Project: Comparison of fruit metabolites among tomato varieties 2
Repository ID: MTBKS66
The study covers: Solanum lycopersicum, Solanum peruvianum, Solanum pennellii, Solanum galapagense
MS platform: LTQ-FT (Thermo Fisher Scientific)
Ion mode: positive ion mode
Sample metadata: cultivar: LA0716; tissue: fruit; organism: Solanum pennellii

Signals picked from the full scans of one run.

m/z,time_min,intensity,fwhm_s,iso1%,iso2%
706.257,16.99,1.3e5,7,-,-
349.224,16.99,1.0e5,8,66,-
1033.345,17.02,1.0e5,7,-,-
177.669,17.15,5.2e4,6,-,-
249.206,17.15,3.2e4,25,-,-
294.264,17.15,2.8e4,16,-,-
610.274,17.17,2.1e4,35,-,-
381.035,17.17,1.1e4,7,-,-
177.168,17.20,8.6e4,7,-,-
142.098,17.20,4.8e4,6,-,-
351.202,17.22,1.4e5,6,-,-
295.139,17.22,4.2e4,6,-,-
267.189,17.25,5.4e4,6,-,-
377.041,17.25,5.0e4,38,-,-
376.160,17.25,3.3e4,6,-,-
811.920,17.25,2.4e4,36,-,-
428.223,17.27,1.8e5,6,-,-
497.312,17.27,1.6e5,4,-,-
343.102,17.27,6.8e4,10,-,-
142.098,17.27,5.0e4,9,-,-
344.228,17.27,3.5e4,6,-,-
469.354,17.27,2.5e4,10,-,-
198.185,17.27,1.7e4,10,-,-
408.175,17.29,3.5e4,7,-,-
1113.941,17.29,2.1e4,7,-,-
427.215,17.32,5.8e4,6,-,-
500.721,17.32,4.5e4,4,-,-
382.029,17.32,1.3e4,13,-,-
381.036,17.32,1.2e4,10,-,-
517.155,17.34,1.3e5,7,-,-
534.182,17.34,4.6e4,6,-,-
406.164,17.34,3.1e4,6,-,-
472.245,17.37,1.4e5,10,22,-
249.206,17.37,2.7e4,14,-,-
472.238,17.37,2.5e4,13,-,-
713.229,17.39,8.6e4,6,-,-
374.145,17.39,6.4e4,8,-,-
202.134,17.39,5.0e4,8,-,-
203.114,17.39,2.7e4,8,-,-
965.394,17.39,2.3e4,13,-,-
377.041,17.42,5.3e4,11,-,-
327.107,17.42,2.8e4,5,-,-
252.217,17.42,1.5e4,24,-,-
161.107,17.44,8.4e4,7,-,-
236.184,17.44,5.1e4,11,-,-
1101.698,17.47,3.7e4,83,-,-
609.291,17.47,2.2e4,32,-,-
327.108,17.50,9.8e4,7,-,-
380.033,17.50,9.2e4,10,20,10
344.134,17.50,8.9e4,8,-,-
935.380,17.50,2.5e4,8,-,-
345.118,17.50,2.2e4,8,-,-
610.212,17.50,1.2e4,19,-,-
408.180,17.53,1.6e5,7,-,-
406.164,17.53,7.1e4,15,-,-
540.612,17.53,3.1e4,34,-,-
611.287,17.53,2.0e4,34,-,-
198.185,17.53,1.6e4,51,-,-
1118.723,17.53,1.2e4,16,90,-
266.233,17.56,3.0e4,39,-,-
1219.300,17.56,2.0e4,8,-,-
379.038,17.58,4.8e4,6,-,-
406.207,17.58,2.1e4,9,-,-
654.303,17.61,1.0e5,9,33,-
142.098,17.61,5.0e4,21,-,-
654.289,17.61,1.9e4,6,-,-
818.413,17.61,1.2e4,13,-,-
609.270,17.63,6.0e4,38,-,-
811.419,17.66,7.0e4,45,-,-
209.117,17.66,1.4e4,9,-,-
406.165,17.69,9.8e4,12,-,-
540.947,17.69,2.9e4,14,-,-
810.397,17.69,2.5e4,46,114,-
265.155,17.69,1.4e4,8,-,-
488.177,17.71,8.8e4,8,18,-
142.098,17.71,4.3e4,18,-,-
529.182,17.71,3.8e4,6,-,-
249.206,17.71,3.2e4,19,-,-
472.245,17.74,5.9e4,8,-,-
379.039,17.74,5.5e4,22,-,-
693.351,17.74,4.3e4,6,-,-
274.165,17.74,1.7e4,9,-,-
307.093,17.76,9.2e4,11,17,-
355.089,17.76,3.3e4,13,-,-
987.466,17.76,2.5e4,19,115,-
559.111,17.76,1.9e4,13,-,-
355.123,17.76,1.3e4,11,-,-
726.226,17.79,1.3e5,14,-,-
355.088,17.79,3.6e4,8,-,-
747.156,17.79,2.9e4,13,-,-
731.182,17.79,2.5e4,11,-,-
736.161,17.79,1.6e4,11,-,-
709.200,17.82,1.5e5,11,31,-
1063.299,17.82,9.7e4,11,41,-
400.161,17.82,6.2e4,8,-,-
964.385,17.82,3.9e4,17,-,-
728.174,17.82,2.9e4,13,-,-
1417.396,17.82,2.0e4,7,-,-
393.059,17.82,1.5e4,13,-,-
210.160,17.87,7.5e4,5,-,-
727.230,17.87,4.4e4,13,-,-
905.221,17.87,2.0e4,6,-,-
726.209,17.87,1.3e4,6,-,-
372.130,17.90,1.1e5,16,-,-
963.381,17.90,5.9e4,19,-,-
551.125,17.90,2.2e4,13,-,-
377.042,17.93,4.7e4,5,-,-
294.264,17.93,2.1e4,35,-,-
857.419,17.95,3.6e4,8,-,-
1102.702,17.95,2.8e4,70,-,-
988.468,17.95,1.8e4,29,-,-
307.177,17.98,5.4e4,8,-,-
179.183,17.98,5.1e4,6,-,-
389.181,17.98,4.0e4,8,-,-
235.179,17.98,3.0e4,9,-,-
675.320,17.98,2.5e4,6,-,-
309.998,17.98,1.4e4,33,-,-
258.568,17.98,1.3e4,9,-,-
324.207,17.98,1.1e4,24,-,-
307.093,18.00,7.7e4,9,-,-
335.134,18.00,2.6e4,8,-,-
387.165,18.00,2.6e4,8,-,-
377.041,18.03,5.3e4,18,-,-
374.145,18.03,2.7e4,10,-,-
353.144,18.03,2.6e4,8,-,-
143.118,18.03,1.2e4,26,-,-
810.436,18.03,1.2e4,33,99,-
294.264,18.08,1.8e4,58,-,-
470.166,18.08,1.6e4,7,-,-
610.396,18.11,6.6e4,10,-,-
142.098,18.11,5.6e4,15,-,-
330.137,18.11,3.1e4,7,-,-
266.233,18.11,2.5e4,19,-,-
811.091,18.11,1.3e4,10,-,-
533.776,18.14,9.1e4,7,53,-
406.207,18.14,3.1e4,7,-,-
811.921,18.14,2.4e4,35,-,-
472.245,18.17,1.5e5,7,29,-
389.181,18.17,9.2e4,9,-,-
227.128,18.17,5.0e4,5,-,-
343.102,18.17,4.1e4,7,-,-
472.239,18.17,2.9e4,7,-,-
249.206,18.20,3.3e4,38,-,-
540.948,18.20,2.8e4,37,55,-
711.364,18.23,5.0e4,9,31,-
1094.274,18.23,1.3e4,16,-,-
370.171,18.26,3.6e4,8,-,-
1250.353,18.26,3.2e4,16,104,-
973.054,18.26,2.9e4,11,-,-
1138.577,18.26,2.1e4,8,-,-
1250.869,18.26,1.8e4,13,264,-
1251.157,18.26,1.4e4,15,207,-
195.088,18.26,1.1e4,44,-,-
1094.436,18.29,1.4e5,18,72,-
1094.311,18.29,1.2e5,13,108,-
1250.782,18.29,8.3e4,16,-,-
1095.061,18.29,7.0e4,16,-,-
1094.186,18.29,6.3e4,15,60,-
708.187,18.29,6.2e4,18,-,-
1250.498,18.29,6.0e4,16,48,-
351.126,18.29,3.8e4,9,-,-
1094.646,18.29,2.8e4,9,-,-
1094.061,18.29,2.6e4,16,-,-
1094.522,18.29,2.2e4,18,-,-
1138.697,18.29,1.8e4,15,-,-
1093.932,18.29,1.5e4,8,-,-
239.212,18.29,1.4e4,80,-,-
1250.924,18.33,9.5e4,15,-,-
1250.640,18.33,8.7e4,16,19,-
1251.067,18.33,7.3e4,16,-,-
142.098,18.33,6.2e4,15,-,-
377.042,18.33,4.8e4,23,-,-
972.943,18.33,2.7e4,13,-,-
1250.588,18.33,1.6e4,20,-,-
1250.727,18.33,1.5e4,15,-,-
818.415,18.33,1.3e4,30,-,-
1250.444,18.33,1.3e4,15,-,-
252.217,18.33,1.2e4,27,-,-
488.276,18.36,1.5e5,9,-,-
330.173,18.36,6.0e4,5,-,-
236.184,18.36,4.1e4,13,-,-
1094.396,18.36,2.3e4,20,-,-
488.269,18.36,2.0e4,7,-,-
973.165,18.36,1.9e4,11,-,-
365.181,18.36,1.8e4,7,-,-
1251.014,18.36,1.5e4,17,222,-
469.355,18.36,1.3e4,29,-,-
330.138,18.41,6.3e4,11,-,-
388.205,18.44,9.8e4,5,-,-
235.179,18.44,3.3e4,24,-,-
1078.679,18.44,1.6e4,9,-,-
810.885,18.44,1.2e4,24,-,-
377.042,18.47,5.0e4,9,20,-
689.320,18.47,1.8e4,11,-,-
1078.802,18.47,1.7e4,18,-,-
142.098,18.51,6.0e4,20,-,-
432.281,18.51,4.4e4,6,-,-
380.028,18.51,1.7e4,55,-,-
1495.765,18.51,1.2e4,15,-,-
355.109,18.54,2.3e4,13,-,-
